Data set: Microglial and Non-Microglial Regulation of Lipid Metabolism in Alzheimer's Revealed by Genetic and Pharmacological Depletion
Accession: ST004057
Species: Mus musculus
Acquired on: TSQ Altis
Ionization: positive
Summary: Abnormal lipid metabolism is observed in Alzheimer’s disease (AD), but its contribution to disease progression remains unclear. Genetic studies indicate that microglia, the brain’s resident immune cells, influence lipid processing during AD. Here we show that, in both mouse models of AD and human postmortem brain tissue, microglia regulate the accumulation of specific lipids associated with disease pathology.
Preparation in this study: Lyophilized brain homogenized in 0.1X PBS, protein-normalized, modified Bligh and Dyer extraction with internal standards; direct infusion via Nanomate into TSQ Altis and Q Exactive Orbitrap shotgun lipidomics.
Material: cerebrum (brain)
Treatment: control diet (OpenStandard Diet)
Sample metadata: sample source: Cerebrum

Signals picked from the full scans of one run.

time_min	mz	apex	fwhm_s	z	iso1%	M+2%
5.53	877.3	2.6e5	5	-	-	-
5.53	894.8	2.6e5	9	-	-	-
5.53	960.5	2.6e5	10	-	-	-
5.54	724.5	1.1e6	88	-	-	-
5.54	613.1	3.9e5	9	-	-	-
5.54	601.0	3.1e5	14	-	-	-
5.54	636.3	3.0e5	21	-	-	-
5.54	990.2	2.8e5	27	-	-	-
5.54	929.2	2.7e5	34	-	-	-
5.54	628.6	2.7e5	20	-	-	-
5.56	645.5	7.2e5	16	-	-	-
5.56	747.1	4.9e5	7	-	-	-
5.56	932.8	4.1e5	9	-	-	-
5.56	646.1	3.6e5	9	-	-	-
5.56	611.1	3.5e5	18	-	-	-
5.56	863.8	3.4e5	18	-	-	-
5.56	997.3	3.2e5	6	-	-	-
5.56	885.8	3.2e5	10	-	-	-
5.56	616.7	3.2e5	6	-	-	-
5.56	919.1	3.1e5	17	-	-	-
5.56	671.0	2.9e5	7	-	-	-
5.56	851.1	2.8e5	14	-	-	-
5.57	716.6	3.7e5	20	-	-	-
5.57	860.8	3.3e5	22	-	-	-
5.57	673.5	3.2e5	7	-	-	-
5.57	626.9	2.8e5	17	-	-	-
5.57	996.9	2.8e5	24	-	-	-
5.57	971.1	2.7e5	10	-	-	-
5.58	624.8	3.1e5	16	-	-	-
5.58	936.0	2.9e5	22	-	-	-
5.58	900.9	2.9e5	12	-	-	-
5.58	920.4	2.8e5	28	-	-	-
5.58	875.9	2.7e5	12	-	-	-
5.60	674.4	5.7e5	26	-	-	-
5.60	686.8	5.5e5	6	-	-	-
5.60	745.6	4.4e5	21	-	-	-
5.60	866.5	3.9e5	59	-	-	-
5.60	677.0	3.4e5	10	-	-	-
5.60	943.6	3.1e5	35	-	-	-
5.61	756.6	1.2e6	72	-	-	-
5.61	748.2	5.0e5	26	-	-	-
5.61	638.9	3.6e5	20	-	-	-
5.61	691.1	3.4e5	7	-	-	-
5.61	918.6	3.3e5	14	-	-	-
5.61	963.9	3.1e5	33	-	-	-
5.61	645.1	2.9e5	7	-	-	-
5.61	688.4	2.9e5	27	-	-	-
5.61	671.7	2.8e5	23	-	-	-
5.61	950.3	2.6e5	10	1	93	-
5.62	913.5	5.3e5	6	-	-	-
5.62	647.1	5.0e5	11	1	61	-
5.62	603.9	3.3e5	15	-	-	-
5.62	844.3	3.0e5	6	-	-	-
5.62	689.8	3.0e5	22	-	-	-
5.62	973.7	2.8e5	301	-	-	-
5.62	705.9	2.7e5	14	-	-	-
5.64	702.9	3.5e5	11	-	-	-
5.64	858.8	3.5e5	6	-	-	-
5.64	662.4	3.5e5	17	-	-	-
5.64	890.4	3.4e5	9	-	-	-
5.64	666.8	3.2e5	8	-	-	-
5.64	923.8	3.0e5	34	-	-	-
5.64	894.5	3.0e5	27	-	-	-
5.64	983.9	3.0e5	38	-	-	-
5.64	881.2	2.9e5	17	-	-	-
5.64	644.7	2.6e5	21	-	-	-
5.65	678.8	4.2e5	6	-	-	-
5.65	892.7	3.3e5	6	-	-	-
5.65	716.0	3.3e5	14	-	-	-
5.65	955.7	3.0e5	20	-	-	-
5.65	868.2	2.7e5	6	-	-	-
5.66	717.8	3.8e5	39	-	-	-
5.66	609.6	3.2e5	25	-	-	-
5.66	605.0	3.0e5	25	-	-	-
5.68	611.5	3.5e5	10	-	-	-
5.68	899.1	3.3e5	7	-	-	-
5.68	882.2	3.3e5	14	-	-	-
5.68	985.4	2.7e5	8	-	-	-
5.68	643.6	2.6e5	18	-	-	-
5.68	974.1	2.6e5	6	-	-	-
5.69	869.7	3.1e5	21	-	-	-
5.69	944.1	2.6e5	26	-	-	-
5.70	763.6	7.2e5	26	-	-	-
5.70	613.5	5.2e5	30	-	-	-
5.70	844.8	4.5e5	23	1	49	-
5.70	687.7	3.2e5	17	-	-	-
5.70	981.4	2.9e5	30	-	-	-
5.70	637.7	2.9e5	11	-	-	-
5.70	939.1	2.8e5	10	-	-	-
5.70	639.7	2.8e5	14	-	-	-
5.70	952.8	2.8e5	49	-	-	-
5.70	986.3	2.7e5	7	-	-	-
5.72	641.5	3.7e5	10	-	-	-
5.72	898.3	3.5e5	14	-	-	-
5.72	869.4	3.4e5	30	-	-	-
5.72	945.9	2.8e5	6	-	-	-
5.72	960.0	2.7e5	23	-	-	-
5.73	859.7	4.5e5	14	-	-	-
5.73	701.3	4.2e5	16	-	-	-
5.73	721.1	3.3e5	12	-	-	-
5.73	929.8	2.8e5	39	-	-	-
5.74	655.6	3.8e5	25	-	-	-
5.74	963.0	3.2e5	15	-	-	-
5.74	656.4	3.0e5	5	-	-	-
5.74	601.3	2.9e5	10	-	-	-
5.74	906.6	2.8e5	27	-	-	-
5.74	733.0	2.5e5	9	-	-	-
5.76	765.6	1.4e6	85	-	-	-
5.76	913.8	7.1e5	43	-	-	-
5.76	896.5	3.6e5	13	-	-	-
5.76	951.6	3.1e5	27	-	-	-
5.77	776.6	6.7e5	14	-	-	-
5.77	707.1	6.2e5	8	-	-	-
5.77	919.7	3.3e5	51	-	-	-
5.77	975.6	3.3e5	23	-	-	-
5.77	932.6	3.2e5	29	-	-	-
5.77	931.6	3.1e5	30	-	-	-
5.77	958.6	2.9e5	38	-	-	-
5.77	923.4	2.6e5	10	-	-	-
5.78	631.2	4.8e5	29	-	-	-
5.78	750.2	4.8e5	29	-	-	-
5.78	652.6	3.1e5	22	-	-	-
5.78	882.7	2.9e5	27	-	-	-
5.78	965.1	2.8e5	27	1	88	-
5.78	967.0	2.8e5	40	-	-	-
5.78	859.2	2.8e5	4	-	-	-
5.78	830.2	2.7e5	9	-	-	-
5.80	993.8	3.2e5	11	-	-	-
5.81	777.6	8.4e5	31	-	-	-
5.81	746.2	3.9e5	18	-	-	-
5.81	831.9	3.5e5	8	-	-	-
5.81	717.4	3.1e5	9	-	-	-
5.81	725.9	3.1e5	9	-	-	-
5.81	996.6	3.1e5	18	-	-	-
5.81	718.7	3.0e5	17	-	-	-
5.81	990.9	2.7e5	28	-	-	-
5.82	803.6	1.1e6	43	-	-	-
5.82	864.6	3.7e5	11	-	-	-
5.82	878.6	3.5e5	59	-	-	-
5.82	826.8	3.3e5	17	-	-	-
5.84	705.5	3.5e5	43	-	-	-
5.84	928.7	2.7e5	31	-	-	-
5.84	671.0	2.6e5	14	-	-	-
5.84	947.8	2.6e5	17	-	-	-
5.84	610.8	2.6e5	7	-	-	-
5.84	926.3	2.5e5	20	-	-	-
5.84	911.8	2.5e5	12	-	-	-
5.85	662.6	2.9e5	20	-	-	-
5.85	714.0	2.6e5	22	-	-	-
5.85	847.1	2.5e5	7	-	-	-
5.86	708.6	6.3e5	16	-	-	-
5.86	893.7	3.6e5	18	-	-	-
5.86	942.0	2.9e5	24	-	-	-
5.86	970.3	2.7e5	38	-	-	-
5.86	944.4	2.7e5	18	-	-	-
5.86	968.8	2.6e5	12	-	-	-
5.88	686.6	4.0e5	10	-	-	-
5.88	659.5	3.0e5	10	-	-	-
5.88	941.4	2.9e5	28	-	-	-
5.88	717.0	2.6e5	5	-	-	-
5.88	917.0	2.5e5	14	-	-	-
5.88	703.3	2.5e5	6	-	-	-
5.89	871.2	3.4e5	14	-	-	-
5.89	898.7	3.4e5	15	-	-	-
5.89	745.1	3.4e5	20	-	-	-
5.89	702.1	2.7e5	15	-	-	-
5.89	929.5	2.6e5	6	-	-	-
5.91	681.5	5.1e6	95	-	-	-
5.91	856.2	4.3e5	8	1	80	-
5.91	950.7	3.5e5	22	1	75	-
5.91	864.4	3.2e5	16	-	-	-
5.91	946.3	2.9e5	18	-	-	-
5.92	886.6	3.8e5	51	1	66	-
5.92	874.6	3.3e5	39	-	-	-
5.92	867.2	2.7e5	19	-	-	-
5.92	705.2	2.7e5	5	-	-	-
5.92	719.2	2.6e5	22	-	-	-
5.93	679.8	1.0e6	7	-	-	-
5.93	710.5	8.6e5	9	-	-	-
5.93	749.7	4.0e5	10	-	-	-
5.93	629.6	3.5e5	34	-	-	-
5.93	936.3	3.0e5	12	-	-	-
5.93	992.3	3.0e5	18	-	-	-
5.93	870.2	3.0e5	7	-	-	-
5.93	937.4	2.9e5	40	1	92	-
5.93	825.8	2.6e5	5	-	-	-
5.93	988.4	2.6e5	19	-	-	-
5.93	893.0	2.5e5	25	-	-	-
5.95	915.9	4.6e5	16	-	-	-
5.95	987.8	3.0e5	51	-	-	-
5.95	924.9	2.9e5	14	-	-	-
5.95	890.7	2.7e5	14	-	-	-
5.96	721.2	4.6e5	10	-	-	-
5.96	604.5	3.0e5	8	-	-	-
5.96	729.1	2.8e5	7	-	-	-
5.96	896.2	2.8e5	14	-	-	-
5.97	926.6	3.7e5	22	-	-	-
5.97	970.9	3.1e5	27	-	-	-
5.97	719.5	2.8e5	11	-	-	-
5.97	865.2	2.7e5	11	-	-	-
